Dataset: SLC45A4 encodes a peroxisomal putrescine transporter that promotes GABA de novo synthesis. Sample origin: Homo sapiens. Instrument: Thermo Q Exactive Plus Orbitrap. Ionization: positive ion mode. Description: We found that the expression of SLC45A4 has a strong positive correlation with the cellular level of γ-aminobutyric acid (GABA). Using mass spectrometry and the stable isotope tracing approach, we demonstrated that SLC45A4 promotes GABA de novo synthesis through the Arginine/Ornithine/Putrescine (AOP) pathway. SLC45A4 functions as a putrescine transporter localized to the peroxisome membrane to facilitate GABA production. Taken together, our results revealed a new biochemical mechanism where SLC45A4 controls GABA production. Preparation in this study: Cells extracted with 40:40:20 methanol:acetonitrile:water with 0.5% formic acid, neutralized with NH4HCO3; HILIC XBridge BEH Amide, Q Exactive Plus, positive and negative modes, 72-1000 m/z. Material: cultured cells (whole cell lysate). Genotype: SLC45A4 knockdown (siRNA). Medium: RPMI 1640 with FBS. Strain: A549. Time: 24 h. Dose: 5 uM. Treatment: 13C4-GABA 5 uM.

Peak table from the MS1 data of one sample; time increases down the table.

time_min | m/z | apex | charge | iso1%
2.85 | 142.035 | 8.9e4 | - | -
2.85 | 129.018 | 2.9e4 | - | -
2.86 | 135.080 | 2.9e4 | - | -
2.87 | 255.980 | 1.2e5 | - | -
2.87 | 112.979 | 4.9e4 | - | -
2.87 | 268.103 | 3.9e4 | - | -
2.87 | 254.996 | 3.9e4 | - | -
2.87 | 274.273 | 3.6e4 | - | -
2.87 | 316.125 | 3.0e4 | - | -
2.90 | 184.045 | 1.7e5 | - | -
2.94 | 227.069 | 2.9e4 | - | -
2.95 | 137.046 | 9.7e4 | - | -
2.95 | 280.953 | 9.3e4 | - | -
2.96 | 167.055 | 3.6e4 | - | -
2.97 | 225.072 | 1.4e5 | - | -
2.98 | 282.932 | 5.1e4 | - | -
2.99 | 238.943 | 4.5e4 | - | -
2.99 | 197.992 | 3.3e4 | - | -
3.00 | 114.066 | 2.1e5 | - | -
3.00 | 166.054 | 1.2e5 | - | -
3.00 | 281.029 | 7.8e4 | - | -
3.00 | 142.976 | 4.1e4 | - | -
3.02 | 168.025 | 3.7e4 | - | -
3.03 | 116.107 | 1.3e5 | - | -
3.03 | 209.052 | 3.2e4 | - | -
3.05 | 202.143 | 3.2e4 | - | -
3.05 | 279.969 | 3.0e4 | - | -
3.06 | 299.970 | 9.8e4 | - | -
3.06 | 282.013 | 6.4e4 | - | -
3.06 | 240.002 | 3.5e4 | - | -
3.06 | 245.042 | 2.9e4 | - | -
3.07 | 297.006 | 8.2e4 | - | -
3.07 | 239.018 | 7.9e4 | - | -
3.08 | 225.029 | 2.1e5 | - | -
3.08 | 323.039 | 8.7e4 | - | -
3.08 | 159.970 | 4.7e4 | - | -
3.09 | 124.024 | 1.6e5 | 1 | 15
3.09 | 172.096 | 4.6e4 | - | -
3.10 | 554.904 | 2.3e5 | 1 | 21
3.10 | 571.931 | 1.3e5 | - | -
3.10 | 537.878 | 1.0e5 | - | -
3.10 | 552.909 | 5.2e4 | - | -
3.10 | 578.904 | 4.8e4 | - | -
3.10 | 238.937 | 5.5e4 | - | -
3.11 | 314.923 | 3.9e4 | - | -
3.11 | 355.949 | 3.2e4 | - | -
3.11 | 256.984 | 4.6e4 | - | -
3.12 | 197.960 | 2.1e5 | - | -
3.12 | 331.904 | 5.1e4 | - | -
3.12 | 214.892 | 3.6e4 | - | -
3.12 | 255.875 | 3.3e4 | - | -
3.13 | 298.995 | 8.7e4 | - | -
3.13 | 233.871 | 1.1e5 | - | -
3.13 | 199.957 | 7.9e4 | - | -
3.13 | 190.848 | 6.6e4 | - | -
3.13 | 297.935 | 5.0e4 | - | -
3.13 | 172.133 | 4.3e4 | - | -
3.13 | 333.902 | 3.4e4 | - | -
3.14 | 214.942 | 2.6e5 | - | -
3.14 | 314.972 | 1.9e5 | - | -
3.14 | 231.874 | 1.1e5 | - | -
3.14 | 273.946 | 6.8e4 | - | -
3.14 | 192.845 | 6.7e4 | - | -
3.14 | 238.987 | 5.6e4 | - | -
3.14 | 200.962 | 5.1e4 | - | -
3.14 | 309.857 | 4.5e4 | - | -
3.14 | 307.860 | 4.3e4 | - | -
3.14 | 153.090 | 3.6e4 | - | -
3.14 | 235.868 | 3.4e4 | - | -
3.15 | 173.916 | 2.5e5 | - | -
3.15 | 216.939 | 1.6e5 | - | -
3.15 | 290.928 | 1.5e5 | - | -
3.15 | 292.925 | 9.6e4 | 1 | 32
3.15 | 326.839 | 8.6e4 | - | -
3.15 | 324.842 | 5.8e4 | - | -
3.15 | 316.970 | 5.8e4 | - | -
3.15 | 82.945 | 4.9e4 | - | -
3.15 | 358.200 | 4.0e4 | - | -
3.15 | 328.836 | 3.4e4 | - | -
3.15 | 180.950 | 3.4e4 | - | -
3.15 | 218.936 | 3.2e4 | - | -
3.15 | 276.948 | 2.9e4 | - | -
3.15 | 175.913 | 1.5e5 | - | -
3.15 | 115.958 | 1.5e5 | - | -
3.15 | 198.965 | 6.9e4 | - | -
3.15 | 271.092 | 5.9e4 | - | -
3.15 | 268.880 | 5.3e4 | - | -
3.15 | 310.862 | 5.2e4 | - | -
3.15 | 274.951 | 4.6e4 | - | -
3.15 | 339.344 | 4.1e4 | - | -
3.15 | 308.865 | 3.6e4 | - | -
3.15 | 222.112 | 3.2e4 | - | -
3.15 | 172.955 | 3.2e4 | - | -
3.16 | 168.960 | 2.6e5 | - | -
3.16 | 209.987 | 2.4e5 | - | -
3.16 | 80.948 | 1.2e5 | - | -
3.16 | 132.984 | 5.7e4 | - | -
3.16 | 266.884 | 5.4e4 | - | -
3.16 | 342.354 | 3.5e4 | - | -
3.16 | 213.981 | 3.4e4 | - | -
3.16 | 252.903 | 3.1e4 | - | -
3.16 | 274.273 | 3.1e4 | - | -
3.16 | 158.981 | 2.5e5 | - | -
3.16 | 718.020 | 5.3e4 | - | -
3.16 | 174.010 | 4.8e4 | - | -
3.16 | 720.017 | 3.7e4 | - | -
3.17 | 211.984 | 1.6e5 | - | -
3.17 | 716.022 | 4.3e4 | - | -
3.17 | 320.341 | 3.4e4 | - | -
3.17 | 247.154 | 3.1e4 | - | -
3.18 | 247.092 | 5.2e4 | - | -
3.18 | 186.971 | 4.3e4 | - | -
3.20 | 174.994 | 1.0e5 | - | -
3.20 | 88.113 | 1.3e5 | - | -
3.20 | 247.173 | 4.2e4 | - | -
3.24 | 154.645 | 1.5e5 | 2 | 20
3.24 | 121.148 | 5.6e4 | - | -
3.25 | 155.643 | 4.9e4 | - | -
3.26 | 721.053 | 7.0e4 | - | -
3.26 | 177.043 | 6.6e4 | - | -
3.26 | 283.049 | 4.0e4 | - | -
3.28 | 444.056 | 5.9e4 | - | -
3.29 | 391.053 | 4.1e4 | - | -
3.29 | 393.050 | 4.1e4 | - | -
3.30 | 338.049 | 2.5e5 | - | -
3.30 | 552.059 | 4.8e4 | - | -
3.30 | 448.050 | 4.7e4 | - | -
3.30 | 551.061 | 3.2e4 | - | -
3.30 | 340.047 | 1.9e5 | - | -
3.30 | 336.052 | 1.3e5 | - | -
3.30 | 342.044 | 8.6e4 | - | -
3.30 | 395.047 | 2.9e4 | - | -
3.31 | 446.053 | 6.9e4 | - | -
3.31 | 179.040 | 6.1e4 | - | -
3.31 | 553.058 | 4.7e4 | - | -
3.32 | 554.056 | 4.3e4 | - | -
3.32 | 707.074 | 1.1e5 | - | -
3.33 | 287.043 | 4.0e4 | - | -
3.33 | 285.046 | 5.9e4 | - | -
3.45 | 176.991 | 3.9e4 | - | -
3.48 | 240.144 | 3.3e4 | - | -
3.51 | 188.968 | 3.1e4 | - | -
3.52 | 152.983 | 6.6e4 | - | -
3.53 | 196.007 | 8.2e4 | - | -
3.55 | 174.957 | 3.2e4 | - | -
3.56 | 154.980 | 5.5e4 | - | -
3.57 | 170.957 | 1.7e5 | - | -
3.57 | 82.945 | 4.1e4 | - | -
3.58 | 273.167 | 6.3e4 | - | -
3.58 | 716.023 | 3.7e4 | - | -
3.59 | 194.009 | 1.1e5 | - | -
3.60 | 718.020 | 4.7e4 | - | -
3.61 | 198.965 | 6.7e4 | - | -
3.62 | 158.096 | 4.1e4 | - | -
3.62 | 266.884 | 5.1e4 | - | -
3.62 | 157.987 | 3.9e4 | - | -
3.62 | 252.903 | 3.3e4 | - | -
3.62 | 250.906 | 3.3e4 | - | -
3.63 | 720.017 | 3.7e4 | - | -
3.63 | 292.925 | 8.7e4 | 1 | 34
3.64 | 268.881 | 5.0e4 | - | -
3.64 | 310.862 | 4.6e4 | - | -
3.64 | 308.865 | 2.9e4 | - | -
3.65 | 273.946 | 7.2e4 | - | -
3.65 | 117.955 | 4.9e4 | - | -
3.65 | 262.927 | 3.2e4 | - | -
3.66 | 314.972 | 1.6e5 | - | -
3.66 | 338.341 | 1.6e5 | - | -
3.66 | 204.968 | 8.5e4 | - | -
3.66 | 170.117 | 5.7e4 | - | -
3.66 | 316.970 | 5.6e4 | - | -
3.66 | 333.152 | 5.4e4 | - | -
3.66 | 274.951 | 4.6e4 | - | -
3.66 | 216.945 | 4.3e4 | - | -
3.66 | 383.399 | 3.0e4 | - | -
3.66 | 128.071 | 3.0e4 | - | -
3.67 | 326.839 | 5.6e4 | - | -
3.67 | 190.848 | 4.6e4 | - | -
3.67 | 221.900 | 4.6e4 | - | -
3.67 | 245.995 | 4.5e4 | - | -
3.67 | 209.153 | 4.3e4 | - | -
3.67 | 173.128 | 3.7e4 | - | -
3.67 | 276.948 | 3.6e4 | - | -
3.67 | 142.086 | 2.9e4 | - | -
3.67 | 227.183 | 3.7e4 | - | -
3.67 | 312.859 | 3.0e4 | - | -
3.67 | 184.096 | 3.0e4 | - | -
3.67 | 95.086 | 2.9e4 | - | -
3.68 | 290.928 | 1.3e5 | - | -
3.68 | 80.948 | 1.1e5 | - | -
3.68 | 324.842 | 4.3e4 | - | -
3.68 | 218.936 | 3.0e4 | - | -
3.68 | 216.939 | 1.5e5 | - | -
3.68 | 358.200 | 3.8e4 | - | -
3.68 | 265.176 | 2.9e4 | - | -
3.69 | 200.962 | 5.0e4 | - | -
3.69 | 309.857 | 3.4e4 | - | -
3.70 | 173.916 | 2.0e5 | - | -
3.70 | 188.070 | 8.4e4 | - | -
3.70 | 229.199 | 4.6e4 | - | -
